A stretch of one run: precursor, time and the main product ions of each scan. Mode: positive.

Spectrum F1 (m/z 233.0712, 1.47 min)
84.959  35, 129.025  31, 158.928  24, 165.045  27, 176.941  25, 186.939  28, 194.911  37, 194.949  47, 198.932  64, 202.950  26, 212.922  35, 215.057  33, 216.941  100, 230.931  40

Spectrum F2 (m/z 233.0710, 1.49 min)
84.959  64, 158.929  41, 176.940  59, 194.951  47, 198.933  72, 204.937  31, 216.943  76, 230.931  100

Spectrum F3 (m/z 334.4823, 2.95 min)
86.062  6, 98.060  15, 102.093  7, 124.076  47, 145.047  12, 164.108  100, 165.111  9, 202.107  11, 209.129  6, 290.897  8, 294.919  14, 308.910  8, 312.931  10, 330.924  6

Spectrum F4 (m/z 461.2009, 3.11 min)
459.188  21, 461.200  100

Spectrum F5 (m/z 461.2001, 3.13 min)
84.080  3, 139.112  9, 144.007  3, 368.880  3, 390.855  3, 459.183  40, 461.201  100

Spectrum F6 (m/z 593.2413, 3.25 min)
86.097  3, 129.099  4, 417.169  4, 549.436  3, 590.332  4, 593.243  100

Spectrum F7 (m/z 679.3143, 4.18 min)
86.095  2, 129.100  5, 517.280  2, 622.023  2, 677.299  2, 679.315  100

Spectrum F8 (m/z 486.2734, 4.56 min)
123.122  3, 134.058  5, 202.104  2, 350.872  2, 368.888  9, 392.837  3, 410.834  3, 428.854  13, 430.851  4, 446.868  7, 447.875  3, 464.876  3, 484.261  4, 486.273  100

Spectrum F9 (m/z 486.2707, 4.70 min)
121.051  3, 202.108  4, 232.120  4, 273.160  3, 368.885  7, 386.895  3, 410.839  2, 428.851  6, 429.849  3, 446.866  9, 484.258  18, 486.274  100

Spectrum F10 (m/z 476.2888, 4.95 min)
202.107  3, 474.269  11, 474.770  5, 476.290  100

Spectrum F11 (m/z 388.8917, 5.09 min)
302.152  28, 370.884  32, 387.210  100

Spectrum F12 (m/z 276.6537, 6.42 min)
104.108  76, 112.991  22, 124.999  19, 131.002  21, 136.932  27, 139.031  16, 154.943  31, 172.953  24, 180.958  22, 184.074  100, 190.964  14, 198.969  32, 216.979  26, 228.979  24

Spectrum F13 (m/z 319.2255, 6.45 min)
97.967  36, 110.975  51, 128.987  80, 146.998  69, 165.006  34, 175.032  23, 189.045  20, 190.050  32, 232.936  24, 263.095  29, 277.112  25, 310.145  36, 317.181  100, 319.228  40

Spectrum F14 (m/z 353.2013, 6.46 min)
136.052  5, 171.032  3, 184.074  4, 263.107  4, 296.133  3, 317.179  20, 318.183  4, 335.191  100, 336.196  17, 353.201  77

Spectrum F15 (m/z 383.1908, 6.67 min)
97.967  5, 115.980  7, 187.028  5, 188.037  6, 197.049  5, 209.051  11, 227.060  13, 275.095  11, 291.091  6, 293.110  5, 337.201  5, 365.180  100, 366.183  19, 383.191  56

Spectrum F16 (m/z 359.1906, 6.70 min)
97.967  6, 110.974  4, 146.996  5, 183.032  4, 201.044  7, 202.052  4, 203.060  4, 236.073  5, 247.066  6, 254.082  7, 265.076  8, 341.180  88, 342.184  15, 359.191  100

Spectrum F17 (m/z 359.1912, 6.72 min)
97.968  6, 128.986  5, 129.995  4, 146.998  7, 201.043  9, 202.053  4, 236.074  5, 247.066  6, 254.083  6, 265.076  7, 266.083  4, 341.181  75, 342.184  20, 359.190  100

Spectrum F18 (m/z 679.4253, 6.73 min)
184.074  20, 341.180  37, 342.184  7, 359.191  100, 360.194  23, 361.199  3, 377.201  52, 378.205  12, 379.206  3, 639.281  2

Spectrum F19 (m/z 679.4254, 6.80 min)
184.074  16, 341.180  35, 342.184  8, 359.190  100, 360.195  21, 361.200  5, 377.201  55, 378.205  12, 379.207  3

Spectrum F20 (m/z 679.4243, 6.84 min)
184.075  70, 283.263  8, 341.180  26, 359.190  100, 360.195  23, 361.205  14, 377.202  56, 378.206  14, 379.219  8, 391.028  10, 477.221  15, 495.242  9, 639.281  89, 640.288  21

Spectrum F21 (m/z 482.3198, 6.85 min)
95.085  2, 109.101  2, 244.084  3, 283.264  100, 284.267  24, 285.272  3, 339.291  5, 341.306  35, 342.309  8, 482.317  4

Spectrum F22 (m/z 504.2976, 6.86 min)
102.092  10, 104.107  6, 120.967  6, 142.085  3, 164.011  4, 184.074  8, 283.265  100, 284.268  22, 341.303  15, 342.309  5, 380.312  6, 459.247  5, 461.264  7, 504.297  25

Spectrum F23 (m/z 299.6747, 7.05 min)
104.106  54, 112.992  27, 125.000  24, 131.003  32, 136.933  32, 149.013  25, 154.943  31, 172.953  38, 184.075  100, 190.964  28, 198.969  22, 210.968  19, 216.980  33, 228.979  23

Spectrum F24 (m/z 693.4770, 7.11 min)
104.108  3, 125.003  3, 184.074  100, 185.071  2, 693.475  74

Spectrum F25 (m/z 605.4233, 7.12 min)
104.107  4, 184.075  12, 216.979  1, 341.307  2, 342.311  4, 343.313  1, 473.307  1, 477.225  2, 495.244  2, 503.245  1, 506.290  3, 546.352  1, 562.321  2, 605.424  100

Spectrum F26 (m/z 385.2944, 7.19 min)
283.264  8, 284.269  3, 285.102  3, 337.204  3, 369.210  5, 385.293  100

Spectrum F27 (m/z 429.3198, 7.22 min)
133.068  4, 184.074  7, 245.004  4, 264.270  4, 339.218  5, 369.212  12, 387.221  15, 405.237  7, 429.320  100

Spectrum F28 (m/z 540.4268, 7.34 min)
86.099  5, 102.092  11, 104.107  24, 123.117  19, 184.074  86, 185.079  6, 283.265  31, 284.269  9, 340.322  100, 341.324  18, 366.336  5, 520.377  7, 538.386  19, 540.426  28

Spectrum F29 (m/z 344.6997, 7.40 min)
86.097  8, 125.001  20, 163.016  19, 184.075  13, 199.069  6, 201.079  5, 211.067  15, 217.075  16, 219.094  5, 229.075  44, 247.087  100, 248.090  7, 283.264  12, 331.220  5

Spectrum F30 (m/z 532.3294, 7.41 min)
102.093  12, 184.075  9, 192.001  6, 247.081  4, 311.296  100, 312.295  21, 313.304  6, 341.309  5, 408.347  9, 461.259  7, 478.335  7, 532.331  36

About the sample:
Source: Mus musculus
Instrument: impact
Preparation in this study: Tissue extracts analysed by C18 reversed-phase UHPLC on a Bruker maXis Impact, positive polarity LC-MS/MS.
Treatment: Trichomonas colonization
Method: C18 RP-UHPLC positive maXis Impact
Material: uterus
Keywords: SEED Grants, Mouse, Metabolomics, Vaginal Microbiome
